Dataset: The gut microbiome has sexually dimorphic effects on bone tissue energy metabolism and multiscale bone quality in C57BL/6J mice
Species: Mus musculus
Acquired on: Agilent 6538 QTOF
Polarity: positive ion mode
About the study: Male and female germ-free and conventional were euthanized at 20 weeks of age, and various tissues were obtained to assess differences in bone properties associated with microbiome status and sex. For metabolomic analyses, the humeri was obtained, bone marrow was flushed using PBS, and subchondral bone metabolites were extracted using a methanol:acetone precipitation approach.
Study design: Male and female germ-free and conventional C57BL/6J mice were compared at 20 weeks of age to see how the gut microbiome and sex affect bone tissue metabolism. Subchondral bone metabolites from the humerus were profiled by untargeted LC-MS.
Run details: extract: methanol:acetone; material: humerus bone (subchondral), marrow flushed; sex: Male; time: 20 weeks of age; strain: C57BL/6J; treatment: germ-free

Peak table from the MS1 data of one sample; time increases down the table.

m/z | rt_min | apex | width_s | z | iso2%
112.050 | 5.59 | 3.7e3 | 29 | - | -
137.922 | 5.59 | 2.5e3 | 26 | - | -
132.063 | 5.59 | 2.2e3 | 16 | - | -
921.512 | 5.62 | 6.3e3 | 8 | 1 | -
480.239 | 5.62 | 4.1e3 | 8 | - | -
937.487 | 5.62 | 2.7e3 | 5 | - | -
564.242 | 5.62 | 2.3e3 | 8 | - | -
571.252 | 5.62 | 2.3e3 | 8 | - | -
524.265 | 5.64 | 4.2e3 | 15 | - | -
124.435 | 5.64 | 2.0e3 | 11 | - | -
481.307 | 5.66 | 4.4e3 | 11 | - | -
570.247 | 5.68 | 6.5e3 | 14 | - | -
122.903 | 5.68 | 4.1e3 | 41 | - | -
341.299 | 5.68 | 2.1e3 | 10 | - | -
124.276 | 5.71 | 3.3e3 | 7 | - | -
124.512 | 5.71 | 1.6e3 | 5 | - | -
103.131 | 5.75 | 3.2e3 | 18 | - | -
476.269 | 5.77 | 5.8e3 | 12 | - | -
651.526 | 5.77 | 4.1e3 | 12 | - | -
162.109 | 5.77 | 2.8e3 | 10 | - | -
887.553 | 5.80 | 5.3e3 | 19 | - | -
933.534 | 5.80 | 4.9e3 | 15 | 1 | -
256.818 | 5.80 | 3.4e3 | 15 | - | -
472.247 | 5.80 | 3.2e3 | 5 | - | -
124.346 | 5.80 | 3.2e3 | 11 | - | -
124.384 | 5.80 | 2.8e3 | 12 | - | -
164.925 | 5.80 | 2.0e3 | 10 | - | -
126.965 | 5.82 | 5.1e3 | 16 | - | -
931.518 | 5.82 | 4.4e3 | 14 | 1 | -
114.088 | 5.82 | 3.7e3 | 11 | - | -
502.253 | 5.84 | 5.1e3 | 7 | - | -
107.965 | 5.84 | 3.7e3 | 18 | - | -
174.143 | 5.84 | 2.6e3 | 16 | - | -
124.210 | 5.87 | 4.6e3 | 15 | - | -
888.554 | 5.87 | 2.9e3 | 14 | - | -
491.786 | 5.87 | 2.6e3 | 7 | - | -
116.069 | 5.87 | 2.6e3 | 11 | - | -
885.538 | 5.87 | 2.2e3 | 8 | - | -
128.140 | 5.87 | 2.1e3 | 10 | - | -
900.542 | 5.89 | 6.2e3 | 8 | 1 | 39
310.016 | 5.89 | 4.6e3 | 18 | - | -
254.821 | 5.89 | 2.6e3 | 11 | - | -
449.146 | 5.91 | 4.4e3 | 18 | - | -
876.540 | 5.91 | 3.2e3 | 7 | - | -
206.020 | 5.91 | 2.1e3 | 7 | - | -
124.299 | 5.96 | 3.8e3 | 14 | - | -
820.573 | 6.00 | 6.1e3 | 7 | - | -
506.353 | 6.00 | 5.0e3 | 12 | - | -
430.742 | 6.02 | 6.2e3 | 8 | - | -
913.519 | 6.02 | 5.5e3 | 5 | 1 | -
826.531 | 6.02 | 5.0e3 | 7 | - | -
898.459 | 6.02 | 4.7e3 | 12 | - | -
383.161 | 6.02 | 4.6e3 | 7 | - | -
793.581 | 6.02 | 4.4e3 | 7 | - | -
944.459 | 6.02 | 3.8e3 | 5 | - | -
431.746 | 6.05 | 6.0e3 | 8 | - | -
166.133 | 6.05 | 5.8e3 | 71 | - | -
794.591 | 6.05 | 5.7e3 | 8 | - | -
198.081 | 6.05 | 4.7e3 | 38 | - | -
124.322 | 6.07 | 3.9e3 | 11 | - | -
124.237 | 6.11 | 4.8e3 | 8 | - | -
840.516 | 6.14 | 4.6e3 | 5 | - | -
730.529 | 6.16 | 5.9e3 | 7 | - | -
177.019 | 6.16 | 3.5e3 | 8 | - | -
124.253 | 6.18 | 4.4e3 | 10 | - | -
141.933 | 6.18 | 3.4e3 | 49 | - | -
720.580 | 6.21 | 6.6e3 | 7 | - | -
114.088 | 6.21 | 2.8e3 | 25 | - | -
592.256 | 6.21 | 2.7e3 | 16 | - | -
101.114 | 6.21 | 2.2e3 | 41 | - | -
120.078 | 6.25 | 3.7e3 | 42 | - | -
113.935 | 6.27 | 4.0e3 | 7 | - | -
546.279 | 6.30 | 5.3e3 | 7 | - | -
254.144 | 6.30 | 3.8e3 | 29 | - | -
169.983 | 6.30 | 2.3e3 | 14 | - | -
548.288 | 6.32 | 3.6e3 | 20 | - | -
427.292 | 6.32 | 2.4e3 | 5 | - | -
150.127 | 6.34 | 5.6e3 | 8 | - | -
254.821 | 6.34 | 2.0e3 | 10 | - | -
245.182 | 6.36 | 5.1e3 | 15 | - | -
132.099 | 6.36 | 2.3e3 | 12 | - | -
341.299 | 6.36 | 1.9e3 | 11 | - | -
107.070 | 6.36 | 1.9e3 | 16 | - | -
138.969 | 6.36 | 1.7e3 | 8 | - | -
132.075 | 6.39 | 4.1e3 | 42 | - | -
124.901 | 6.39 | 2.0e3 | 18 | - | -
116.102 | 6.39 | 1.9e3 | 10 | - | -
122.903 | 6.41 | 5.0e3 | 50 | - | -
124.477 | 6.41 | 1.8e3 | 8 | - | -
187.140 | 6.43 | 3.1e3 | 14 | - | -
130.084 | 6.43 | 2.6e3 | 18 | - | -
182.958 | 6.43 | 1.6e3 | 11 | - | -
139.121 | 6.46 | 5.4e3 | 68 | - | -
141.953 | 6.46 | 2.7e3 | 8 | - | -
129.933 | 6.46 | 2.3e3 | 23 | - | -
117.957 | 6.46 | 2.2e3 | 30 | - | -
130.155 | 6.48 | 2.3e3 | 34 | - | -
568.289 | 6.50 | 2.7e3 | 7 | - | -
188.031 | 6.50 | 2.5e3 | 18 | - | -
643.279 | 6.50 | 2.2e3 | 16 | - | -
337.883 | 6.50 | 2.2e3 | 5 | - | -
645.292 | 6.55 | 1.6e3 | 11 | - | -
149.025 | 6.57 | 6.4e3 | 22 | - | -
102.053 | 6.57 | 6.4e3 | 22 | - | -
124.330 | 6.57 | 2.0e3 | 15 | - | -
225.985 | 6.57 | 1.9e3 | 15 | - | -
811.661 | 6.59 | 6.7e3 | 8 | 1 | -
835.654 | 6.59 | 2.8e3 | 8 | - | -
124.458 | 6.59 | 1.5e3 | 20 | - | -
279.927 | 6.61 | 2.6e3 | 22 | - | -
623.308 | 6.64 | 5.2e3 | 23 | 1 | -
118.991 | 6.64 | 1.9e3 | 11 | - | -
122.068 | 6.64 | 1.8e3 | 23 | - | -
124.318 | 6.66 | 2.2e3 | 12 | - | -
141.953 | 6.68 | 4.0e3 | 12 | - | -
579.838 | 6.71 | 3.5e3 | 5 | - | -
308.096 | 6.73 | 4.4e3 | 10 | - | -
109.987 | 6.73 | 1.6e3 | 10 | - | -
221.030 | 6.75 | 1.8e3 | 5 | - | -
114.088 | 6.77 | 2.3e3 | 12 | - | -
276.094 | 6.80 | 3.5e3 | 10 | - | -
203.145 | 6.82 | 5.4e3 | 27 | - | -
149.935 | 6.84 | 1.8e3 | 15 | - | -
126.997 | 6.86 | 3.1e3 | 19 | - | -
116.970 | 6.86 | 2.0e3 | 20 | - | -
113.939 | 6.89 | 4.3e3 | 40 | - | -
622.249 | 6.91 | 5.3e3 | 7 | - | -
658.228 | 6.91 | 3.9e3 | 10 | - | -
302.620 | 6.93 | 5.3e3 | 11 | - | -
295.655 | 6.93 | 3.6e3 | 8 | - | -
658.299 | 6.93 | 3.0e3 | 8 | - | -
562.318 | 6.95 | 5.5e3 | 5 | - | -
124.998 | 6.95 | 3.3e3 | 15 | - | -
128.960 | 6.98 | 5.1e3 | 129 | - | -
612.312 | 6.98 | 3.0e3 | 7 | - | -
510.352 | 7.00 | 6.7e3 | 5 | - | -
140.540 | 7.00 | 3.3e3 | 8 | - | -
237.987 | 7.02 | 6.6e3 | 12 | - | -
586.304 | 7.02 | 6.0e3 | 8 | - | -
598.263 | 7.02 | 5.0e3 | 8 | - | -
603.292 | 7.02 | 4.6e3 | 10 | - | -
166.133 | 7.02 | 4.1e3 | 7 | - | -
316.021 | 7.02 | 3.9e3 | 8 | - | -
459.241 | 7.05 | 5.0e3 | 7 | - | -
148.529 | 7.05 | 3.4e3 | 11 | - | -
626.342 | 7.11 | 6.7e3 | 8 | 2 | -
110.005 | 7.11 | 4.6e3 | 80 | - | -
490.283 | 7.11 | 3.2e3 | 5 | - | -
124.191 | 7.11 | 2.1e3 | 15 | - | -
506.353 | 7.14 | 4.9e3 | 5 | - | -
120.078 | 7.14 | 3.0e3 | 60 | - | -
236.076 | 7.14 | 3.0e3 | 27 | - | -
124.229 | 7.14 | 2.0e3 | 23 | - | -
122.141 | 7.14 | 1.9e3 | 127 | - | -
176.118 | 7.14 | 1.7e3 | 23 | - | -
141.953 | 7.16 | 5.6e3 | 20 | - | -
113.939 | 7.16 | 5.3e3 | 45 | - | -
198.121 | 7.16 | 3.6e3 | 18 | - | -
126.089 | 7.16 | 2.4e3 | 23 | - | -
138.965 | 7.16 | 1.9e3 | 10 | - | -
116.069 | 7.18 | 4.5e3 | 69 | - | -
146.064 | 7.18 | 3.0e3 | 8 | - | -
154.129 | 7.18 | 2.9e3 | 23 | - | -
134.891 | 7.18 | 2.1e3 | 12 | - | -
132.928 | 7.18 | 2.0e3 | 8 | - | -
149.935 | 7.20 | 2.8e3 | 52 | - | -
110.941 | 7.23 | 4.9e3 | 196 | - | -
226.152 | 7.27 | 2.8e3 | 29 | - | -
116.970 | 7.27 | 2.3e3 | 35 | - | -
648.352 | 7.32 | 5.3e3 | 7 | 2 | -
129.933 | 7.32 | 2.5e3 | 20 | - | -
272.873 | 7.32 | 1.5e3 | 19 | - | -
141.957 | 7.34 | 6.4e3 | 83 | - | -
122.903 | 7.34 | 2.9e3 | 27 | - | -
115.960 | 7.36 | 6.0e3 | 69 | - | -
100.928 | 7.36 | 3.0e3 | 11 | - | -
104.951 | 7.36 | 2.4e3 | 10 | - | -
178.889 | 7.36 | 2.2e3 | 8 | - | -
108.961 | 7.39 | 3.4e3 | 20 | - | -
133.964 | 7.39 | 2.6e3 | 38 | - | -
214.136 | 7.39 | 1.9e3 | 37 | - | -
141.978 | 7.39 | 1.7e3 | 22 | - | -
159.965 | 7.41 | 2.8e3 | 54 | - | -
141.953 | 7.43 | 6.7e3 | 16 | - | -
120.964 | 7.43 | 6.3e3 | 12 | - | -
222.854 | 7.43 | 2.0e3 | 26 | - | -
124.272 | 7.43 | 1.9e3 | 10 | - | -
182.958 | 7.43 | 1.9e3 | 22 | - | -
117.957 | 7.45 | 2.9e3 | 52 | - | -
232.886 | 7.45 | 2.1e3 | 91 | - | -
124.245 | 7.45 | 1.5e3 | 12 | - | -
140.915 | 7.48 | 3.3e3 | 69 | - | -
174.143 | 7.50 | 2.7e3 | 16 | - | -
105.940 | 7.50 | 1.9e3 | 11 | - | -
125.964 | 7.52 | 3.0e3 | 34 | - | -
295.188 | 7.52 | 2.7e3 | 75 | - | -
132.928 | 7.52 | 2.4e3 | 15 | - | -
204.884 | 7.57 | 5.4e3 | 63 | - | -
220.854 | 7.59 | 3.1e3 | 26 | - | -
124.229 | 7.59 | 1.7e3 | 29 | - | -
114.914 | 7.61 | 5.4e3 | 83 | - | -
101.990 | 7.61 | 2.2e3 | 350 | - | -
168.111 | 7.64 | 3.1e3 | 56 | - | -
111.965 | 7.64 | 2.3e3 | 90 | - | -
198.125 | 7.64 | 2.0e3 | 12 | - | -
175.915 | 7.64 | 1.8e3 | 20 | - | -
308.841 | 7.64 | 1.4e3 | 7 | - | -
231.905 | 7.66 | 5.0e3 | 119 | - | -
256.902 | 7.66 | 2.2e3 | 112 | - | -
237.006 | 7.66 | 1.8e3 | 19 | - | -
126.101 | 7.68 | 4.1e3 | 33 | - | -
197.891 | 7.68 | 2.8e3 | 75 | - | -
318.871 | 7.68 | 2.4e3 | 86 | - | -
172.856 | 7.68 | 1.8e3 | 20 | - | -
248.049 | 7.68 | 1.7e3 | 10 | - | -
147.108 | 7.70 | 5.5e3 | 57 | - | -
143.995 | 7.70 | 4.9e3 | 124 | - | -
162.916 | 7.70 | 4.6e3 | 98 | - | -
469.252 | 7.70 | 3.5e3 | 7 | - | -
121.086 | 7.70 | 2.6e3 | 86 | - | -
226.152 | 7.70 | 2.3e3 | 18 | - | -
110.115 | 7.70 | 1.8e3 | 44 | - | -
130.155 | 7.73 | 1.9e3 | 10 | - | -
191.072 | 7.75 | 4.4e3 | 60 | - | -
100.928 | 7.75 | 3.8e3 | 26 | - | -
185.058 | 7.75 | 3.3e3 | 38 | - | -
116.951 | 7.75 | 2.8e3 | 44 | - | -
178.884 | 7.75 | 2.5e3 | 41 | - | -
153.060 | 7.75 | 2.5e3 | 15 | - | -
102.937 | 7.75 | 2.5e3 | 26 | - | -
124.260 | 7.75 | 1.7e3 | 14 | - | -
124.218 | 7.75 | 1.6e3 | 18 | - | -
124.295 | 7.75 | 1.6e3 | 19 | - | -
142.974 | 7.77 | 4.9e3 | 189 | - | -
170.087 | 7.79 | 5.1e3 | 40 | - | -
220.860 | 7.79 | 3.1e3 | 23 | - | -
292.875 | 7.79 | 1.7e3 | 10 | - | -
123.027 | 7.79 | 1.4e3 | 40 | - | -
220.875 | 7.82 | 2.4e3 | 15 | - | -
272.873 | 7.82 | 1.9e3 | 12 | - | -
125.984 | 7.84 | 4.5e3 | 48 | - | -
124.183 | 7.86 | 1.8e3 | 18 | - | -
162.939 | 7.86 | 1.6e3 | 37 | - | -
212.100 | 7.89 | 2.8e3 | 57 | - | -
184.883 | 7.89 | 2.0e3 | 14 | - | -
126.997 | 7.89 | 1.8e3 | 12 | - | -
153.064 | 7.91 | 2.7e3 | 41 | - | -
714.394 | 7.91 | 2.6e3 | 5 | - | -
102.088 | 7.91 | 1.8e3 | 30 | - | -
262.918 | 7.91 | 1.7e3 | 11 | - | -
221.874 | 7.93 | 2.4e3 | 79 | - | -
131.959 | 7.93 | 2.4e3 | 65 | - | -
112.976 | 7.93 | 2.0e3 | 49 | - | -
189.154 | 7.93 | 1.9e3 | 12 | - | -
133.964 | 7.93 | 1.7e3 | 45 | - | -
115.956 | 7.95 | 6.5e3 | 10 | - | -
109.987 | 7.95 | 3.2e3 | 206 | - | -
139.117 | 7.95 | 2.7e3 | 16 | - | -
116.947 | 7.95 | 2.7e3 | 30 | - | -
132.099 | 7.98 | 1.8e3 | 30 | - | -
205.905 | 8.00 | 3.9e3 | 90 | - | -
206.885 | 8.00 | 1.5e3 | 14 | - | -
217.103 | 8.02 | 5.7e3 | 580 | - | -
166.133 | 8.02 | 2.6e3 | 15 | - | -
172.861 | 8.02 | 1.6e3 | 8 | - | -
197.886 | 8.07 | 2.1e3 | 15 | - | -
114.936 | 8.07 | 1.3e3 | 8 | - | -
141.953 | 8.09 | 5.7e3 | 8 | - | -
160.947 | 8.09 | 2.0e3 | 16 | - | -
124.249 | 8.09 | 1.3e3 | 12 | - | -
123.962 | 8.11 | 6.8e3 | 117 | - | -
144.927 | 8.11 | 2.3e3 | 26 | - | -
110.974 | 8.11 | 2.1e3 | 74 | - | -
102.088 | 8.14 | 1.5e3 | 19 | - | -
124.202 | 8.14 | 1.4e3 | 15 | - | -
100.928 | 8.16 | 3.3e3 | 40 | - | -
132.075 | 8.16 | 2.5e3 | 53 | - | -
124.272 | 8.16 | 1.3e3 | 7 | - | -
220.860 | 8.18 | 2.8e3 | 40 | - | -
116.951 | 8.18 | 2.6e3 | 34 | - | -
124.183 | 8.18 | 1.8e3 | 22 | - | -
113.939 | 8.20 | 4.1e3 | 68 | - | -
172.861 | 8.20 | 1.9e3 | 26 | - | -
220.932 | 8.20 | 1.7e3 | 27 | - | -
107.947 | 8.25 | 6.8e3 | 212 | - | -
513.279 | 8.25 | 5.8e3 | 5 | - | -
201.883 | 8.25 | 3.0e3 | 129 | - | -
125.960 | 8.25 | 1.7e3 | 8 | - | -
167.152 | 8.27 | 2.3e3 | 20 | - | -
236.851 | 8.29 | 1.5e3 | 15 | - | -
220.880 | 8.32 | 2.7e3 | 12 | - | -
124.175 | 8.34 | 1.9e3 | 116 | - | -
204.889 | 8.36 | 4.1e3 | 18 | - | -
166.128 | 8.36 | 3.5e3 | 48 | - | -
174.143 | 8.36 | 2.2e3 | 34 | - | -
116.970 | 8.36 | 2.2e3 | 131 | - | -
116.947 | 8.36 | 1.9e3 | 11 | - | -
272.873 | 8.36 | 1.8e3 | 14 | - | -
121.964 | 8.36 | 1.7e3 | 23 | - | -
114.918 | 8.39 | 4.3e3 | 19 | - | -
123.135 | 8.39 | 3.3e3 | 53 | - | -
527.951 | 8.43 | 4.1e3 | 8 | 3 | -
220.875 | 8.43 | 2.0e3 | 22 | - | -
126.089 | 8.43 | 1.9e3 | 19 | - | -
125.134 | 8.43 | 1.2e3 | 20 | - | -
158.946 | 8.45 | 1.8e3 | 34 | - | -
124.191 | 8.45 | 1.6e3 | 15 | - | -
204.884 | 8.48 | 4.7e3 | 38 | - | -
128.948 | 8.48 | 2.5e3 | 8 | - | -
139.117 | 8.52 | 2.4e3 | 12 | - | -
124.218 | 8.52 | 1.3e3 | 15 | - | -
120.903 | 8.54 | 2.1e3 | 11 | - | -
162.939 | 8.54 | 1.4e3 | 22 | - | -
100.939 | 8.57 | 2.0e3 | 18 | - | -
197.891 | 8.57 | 2.0e3 | 23 | - | -
126.997 | 8.57 | 1.6e3 | 12 | - | -
174.874 | 8.59 | 2.5e3 | 86 | - | -
186.898 | 8.59 | 1.3e3 | 12 | - | -
542.627 | 8.61 | 3.8e3 | 5 | 3 | -
166.133 | 8.61 | 2.9e3 | 16 | - | -
272.873 | 8.61 | 1.7e3 | 27 | - | -
214.136 | 8.63 | 2.0e3 | 45 | - | -
114.088 | 8.63 | 1.8e3 | 19 | - | -
220.880 | 8.63 | 1.7e3 | 26 | - | -
220.932 | 8.66 | 1.5e3 | 12 | - | -
118.964 | 8.66 | 1.2e3 | 10 | - | -
193.923 | 8.68 | 2.0e3 | 10 | - | -
413.261 | 8.70 | 2.0e3 | 29 | - | -
124.183 | 8.70 | 1.6e3 | 25 | - | -
120.968 | 8.73 | 6.4e3 | 222 | - | -
1559.909 | 8.73 | 9.8e2 | 15 | - | -
220.854 | 8.75 | 2.3e3 | 10 | - | -
102.053 | 8.75 | 1.7e3 | 26 | - | -
557.299 | 8.79 | 4.2e3 | 7 | - | -
139.117 | 8.79 | 2.8e3 | 12 | - | -
112.976 | 8.79 | 1.7e3 | 11 | - | -
241.877 | 8.79 | 1.7e3 | 27 | - | -
194.932 | 8.79 | 1.6e3 | 19 | - | -
166.128 | 8.82 | 2.3e3 | 23 | - | -
130.998 | 8.82 | 1.9e3 | 65 | - | -
164.925 | 8.82 | 1.6e3 | 23 | - | -
124.342 | 8.82 | 9.8e2 | 14 | - | -
288.918 | 8.86 | 2.1e3 | 183 | - | -
236.851 | 8.88 | 2.2e3 | 117 | - | -
172.861 | 8.88 | 2.0e3 | 12 | - | -
128.948 | 8.91 | 2.5e3 | 25 | - | -
193.923 | 8.91 | 2.3e3 | 12 | - | -
121.086 | 8.91 | 2.1e3 | 23 | - | -
214.136 | 8.93 | 2.3e3 | 26 | - | -
1259.934 | 8.93 | 1.4e3 | 56 | - | -
571.976 | 8.95 | 4.6e3 | 7 | 3 | -
116.106 | 8.98 | 1.6e3 | 10 | - | -
124.276 | 8.98 | 1.4e3 | 19 | - | -
134.891 | 9.00 | 4.1e3 | 106 | - | -
125.960 | 9.00 | 1.9e3 | 19 | - | -
132.899 | 9.00 | 1.4e3 | 22 | - | -
221.874 | 9.00 | 1.2e3 | 7 | - | -
204.889 | 9.02 | 3.2e3 | 22 | - | -
102.937 | 9.02 | 2.7e3 | 109 | - | -
139.121 | 9.02 | 2.4e3 | 7 | - | -
226.948 | 9.02 | 2.2e3 | 35 | - | -
262.918 | 9.04 | 2.2e3 | 61 | - | -
215.119 | 9.04 | 1.9e3 | 42 | - | -
220.860 | 9.04 | 1.8e3 | 20 | - | -
116.947 | 9.04 | 1.7e3 | 34 | - | -
111.965 | 9.04 | 1.6e3 | 14 | - | -
130.155 | 9.04 | 1.5e3 | 23 | - | -
122.080 | 9.04 | 1.2e3 | 12 | - | -
353.263 | 9.04 | 1.0e3 | 12 | - | -
141.957 | 9.07 | 4.8e3 | 18 | - | -
131.959 | 9.07 | 1.6e3 | 42 | - | -
160.982 | 9.09 | 3.8e3 | 15 | - | -
124.160 | 9.09 | 2.1e3 | 16 | - | -
158.959 | 9.11 | 2.0e3 | 29 | - | -
160.947 | 9.11 | 1.4e3 | 14 | - | -
586.649 | 9.13 | 4.3e3 | 7 | 3 | -
152.901 | 9.13 | 3.0e3 | 139 | - | -
226.158 | 9.13 | 1.8e3 | 14 | - | -
132.075 | 9.13 | 1.8e3 | 53 | - | -
112.976 | 9.16 | 1.9e3 | 8 | - | -
272.873 | 9.16 | 1.5e3 | 7 | - | -
243.936 | 9.16 | 1.5e3 | 18 | - | -
124.249 | 9.18 | 1.4e3 | 11 | - | -
241.877 | 9.20 | 1.7e3 | 25 | - | -
172.861 | 9.20 | 1.7e3 | 15 | - | -
124.191 | 9.23 | 1.3e3 | 37 | - | -
135.919 | 9.25 | 5.1e3 | 10 | - | -
166.061 | 9.25 | 4.3e3 | 8 | - | -
112.987 | 9.25 | 4.0e3 | 15 | - | -
537.188 | 9.25 | 4.0e3 | 7 | - | -
128.960 | 9.25 | 3.6e3 | 30 | - | -
296.062 | 9.25 | 3.4e3 | 5 | - | -
102.088 | 9.25 | 3.1e3 | 38 | - | -
174.874 | 9.25 | 2.4e3 | 33 | - | -
124.998 | 9.27 | 5.9e3 | 8 | - | -
342.058 | 9.27 | 3.9e3 | 8 | - | -
359.045 | 9.27 | 3.3e3 | 8 | - | -
601.329 | 9.27 | 3.2e3 | 5 | - | -
162.943 | 9.27 | 1.5e3 | 11 | - | -
141.953 | 9.32 | 4.6e3 | 44 | - | -
